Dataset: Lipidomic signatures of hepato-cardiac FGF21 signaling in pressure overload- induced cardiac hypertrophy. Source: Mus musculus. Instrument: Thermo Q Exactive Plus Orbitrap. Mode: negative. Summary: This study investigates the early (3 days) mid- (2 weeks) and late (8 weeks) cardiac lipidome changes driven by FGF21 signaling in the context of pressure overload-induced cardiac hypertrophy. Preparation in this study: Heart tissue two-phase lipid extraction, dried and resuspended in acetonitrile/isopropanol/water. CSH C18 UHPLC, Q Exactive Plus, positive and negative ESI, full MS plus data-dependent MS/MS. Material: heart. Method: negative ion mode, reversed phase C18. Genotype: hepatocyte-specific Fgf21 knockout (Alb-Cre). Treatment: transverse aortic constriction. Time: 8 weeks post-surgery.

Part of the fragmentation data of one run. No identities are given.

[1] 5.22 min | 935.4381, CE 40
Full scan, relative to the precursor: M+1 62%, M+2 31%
```text
843.427, 129
627.202, 93
579.200, 323
535.213, 125
533.201, 76
477.287, 54
476.274, 73
288.977, 95
280.237, 55
279.234, 162
270.965, 99
196.038, 202
139.907, 54
78.958, 1000
69.086, 130
69.082, 95
```

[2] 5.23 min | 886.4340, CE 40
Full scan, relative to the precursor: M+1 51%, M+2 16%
```text
886.432, 280
868.423, 138
826.391, 116
737.332, 46
629.962, 45
601.497, 40
542.194, 219
540.182, 55
415.227, 62
279.233, 278
196.894, 404
196.038, 58
180.900, 75
179.891, 326
152.995, 75
141.959, 82
116.927, 64
115.919, 139
114.948, 62
99.924, 310
80.005, 38
78.957, 1000
```

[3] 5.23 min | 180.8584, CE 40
```text
180.858, 1000
175.125, 7
164.895, 31
163.887, 46
140.995, 9
136.983, 17
132.989, 24
116.055, 7
94.992, 7
92.992, 17
86.037, 9
79.956, 15
68.994, 14
66.997, 8
65.920, 6
```

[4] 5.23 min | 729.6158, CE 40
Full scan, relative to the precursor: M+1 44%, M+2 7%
```text
71.514, 538
70.186, 1000
68.819, 444
65.683, 465
63.414, 477
```

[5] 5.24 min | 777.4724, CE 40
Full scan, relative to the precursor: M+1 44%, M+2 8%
```text
777.470, 773
642.891, 382
434.656, 394
411.270, 389
383.062, 411
360.342, 366
327.233, 787
255.233, 1000
233.779, 376
78.957, 470
```

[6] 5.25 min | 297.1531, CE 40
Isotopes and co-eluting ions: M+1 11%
```text
297.153, 1000
276.989, 25
256.983, 30
230.027, 18
228.990, 34
227.098, 12
216.010, 19
197.027, 72
186.924, 14
184.019, 31
183.011, 480
173.000, 13
140.995, 22
79.956, 18
69.924, 13
62.963, 39
57.911, 14
```

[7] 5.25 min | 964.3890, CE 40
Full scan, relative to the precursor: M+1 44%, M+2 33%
```text
932.400, 1000
604.249, 52
604.159, 195
593.206, 48
580.539, 55
425.122, 71
279.234, 94
267.892, 78
242.860, 505
241.861, 120
218.920, 53
177.879, 51
176.839, 43
171.893, 89
162.892, 391
161.893, 79
160.891, 71
158.975, 48
152.995, 52
146.897, 85
115.919, 337
78.958, 590
```

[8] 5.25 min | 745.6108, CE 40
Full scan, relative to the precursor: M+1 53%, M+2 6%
```text
699.607, 264
537.331, 138
281.248, 1000
279.232, 145
253.218, 445
231.761, 138
152.995, 245
78.957, 206
```

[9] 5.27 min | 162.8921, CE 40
```text
162.893, 1000
145.889, 63
142.992, 46
119.013, 7
118.992, 12
116.920, 33
94.992, 16
92.994, 89
68.994, 10
```

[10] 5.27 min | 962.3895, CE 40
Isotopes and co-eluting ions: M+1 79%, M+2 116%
```text
930.401, 1000
602.160, 129
471.123, 58
279.232, 94
265.893, 75
240.859, 432
239.860, 217
169.892, 42
160.892, 283
159.893, 142
152.995, 45
143.889, 71
122.000, 81
117.001, 48
106.949, 40
78.957, 626
74.904, 40
```

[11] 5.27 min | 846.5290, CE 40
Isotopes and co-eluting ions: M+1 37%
```text
846.536, 539
766.203, 103
745.322, 108
432.532, 95
327.233, 1000
296.875, 85
283.243, 374
281.249, 728
269.772, 87
184.086, 95
115.920, 91
108.867, 101
99.094, 87
85.993, 89
78.958, 264
59.012, 99
```

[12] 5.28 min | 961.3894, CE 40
```text
929.400, 1000
828.587, 72
601.159, 265
422.123, 100
409.258, 76
308.145, 67
279.234, 112
264.891, 94
239.860, 537
238.860, 212
181.073, 61
174.880, 74
159.893, 467
158.893, 92
143.898, 142
142.890, 75
122.000, 62
107.858, 73
86.895, 61
86.012, 66
78.958, 694
```

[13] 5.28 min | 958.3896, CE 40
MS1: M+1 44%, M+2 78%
```text
926.399, 1000
866.217, 74
707.402, 64
622.118, 65
598.160, 240
477.379, 83
338.752, 66
309.086, 92
279.234, 106
236.861, 720
181.925, 89
156.894, 525
78.957, 521
```

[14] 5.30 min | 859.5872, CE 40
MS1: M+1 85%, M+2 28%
```text
706.121, 23
641.561, 23
421.174, 22
261.833, 22
158.974, 244
116.927, 28
115.919, 1000
```

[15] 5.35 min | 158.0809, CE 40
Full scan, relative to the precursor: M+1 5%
```text
158.081, 114
141.889, 36
140.070, 55
116.927, 26
116.070, 280
115.919, 1000
114.091, 81
112.075, 21
100.932, 25
99.924, 26
98.060, 45
58.028, 231
```

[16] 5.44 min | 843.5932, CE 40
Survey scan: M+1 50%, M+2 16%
```text
370.979, 21
158.974, 201
115.919, 1000
61.987, 117
```

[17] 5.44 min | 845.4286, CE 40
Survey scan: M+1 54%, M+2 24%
```text
845.433, 941
827.419, 123
638.003, 129
435.129, 149
279.234, 121
255.234, 187
196.895, 352
179.891, 356
173.026, 106
172.954, 121
159.975, 120
158.974, 217
117.918, 150
116.927, 175
116.920, 259
115.919, 1000
105.027, 96
99.924, 139
99.102, 98
88.876, 110
80.887, 96
78.958, 810
```

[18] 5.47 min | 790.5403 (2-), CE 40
```text
1076.054, 64
847.816, 70
790.540, 1000
703.474, 74
635.789, 59
480.309, 114
375.233, 153
327.233, 604
303.233, 239
301.220, 61
283.243, 197
281.245, 90
279.233, 168
265.367, 64
239.238, 85
178.010, 49
158.976, 55
140.011, 111
```

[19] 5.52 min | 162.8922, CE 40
```text
162.893, 1000
145.889, 61
142.992, 32
135.044, 6
119.048, 5
118.991, 15
114.999, 5
92.994, 68
91.017, 5
68.994, 11
```

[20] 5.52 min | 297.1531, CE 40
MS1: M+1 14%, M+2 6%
```text
297.153, 1000
281.728, 13
276.989, 25
256.983, 29
236.997, 24
228.989, 31
216.009, 18
197.027, 51
195.072, 13
188.995, 17
185.003, 14
184.020, 27
183.011, 468
140.994, 15
95.113, 12
68.994, 13
62.962, 37
```

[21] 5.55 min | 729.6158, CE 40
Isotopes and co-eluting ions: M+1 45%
```text
701.026, 963
647.432, 1000
580.583, 974
475.435, 908
410.956, 953
328.384, 990
218.186, 879
80.874, 801
64.915, 934
```

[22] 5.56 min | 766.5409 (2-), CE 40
```text
766.540, 275
504.310, 33
279.233, 1000
168.042, 21
```

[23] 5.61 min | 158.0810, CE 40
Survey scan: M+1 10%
```text
158.081, 121
142.890, 21
141.889, 40
140.071, 75
116.927, 30
116.070, 278
115.919, 1000
114.091, 74
100.932, 21
99.924, 37
98.060, 35
58.028, 260
```

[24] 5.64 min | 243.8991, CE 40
```text
243.899, 233
200.851, 219
199.850, 31
197.906, 195
161.893, 26
159.893, 771
158.975, 22
158.892, 51
119.922, 23
115.919, 209
100.925, 77
99.924, 141
61.987, 1000
```

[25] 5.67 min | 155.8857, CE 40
```text
155.886, 1000
139.891, 98
137.042, 10
123.032, 12
110.060, 16
84.044, 52
58.028, 38
```

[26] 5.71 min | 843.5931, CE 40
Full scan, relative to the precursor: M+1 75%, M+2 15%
```text
421.091, 21
158.975, 236
137.905, 24
115.919, 1000
99.924, 20
70.004, 26
61.987, 124
```

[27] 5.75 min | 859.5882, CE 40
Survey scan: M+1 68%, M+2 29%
```text
158.974, 228
116.927, 32
115.919, 1000
99.924, 25
```

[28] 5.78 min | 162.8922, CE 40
```text
162.893, 1000
145.889, 60
143.079, 6
142.992, 45
119.049, 7
118.991, 17
92.994, 77
91.018, 6
68.994, 6
```

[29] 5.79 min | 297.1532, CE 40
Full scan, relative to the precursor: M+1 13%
```text
297.153, 1000
276.990, 32
256.983, 34
236.996, 16
231.880, 15
228.990, 33
216.010, 23
197.027, 51
190.992, 16
188.996, 23
184.019, 23
183.011, 510
164.059, 13
79.956, 18
62.962, 50
```

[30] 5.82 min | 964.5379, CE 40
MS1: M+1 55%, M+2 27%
```text
789.265, 22
158.974, 304
116.927, 26
115.919, 1000
99.924, 35
```
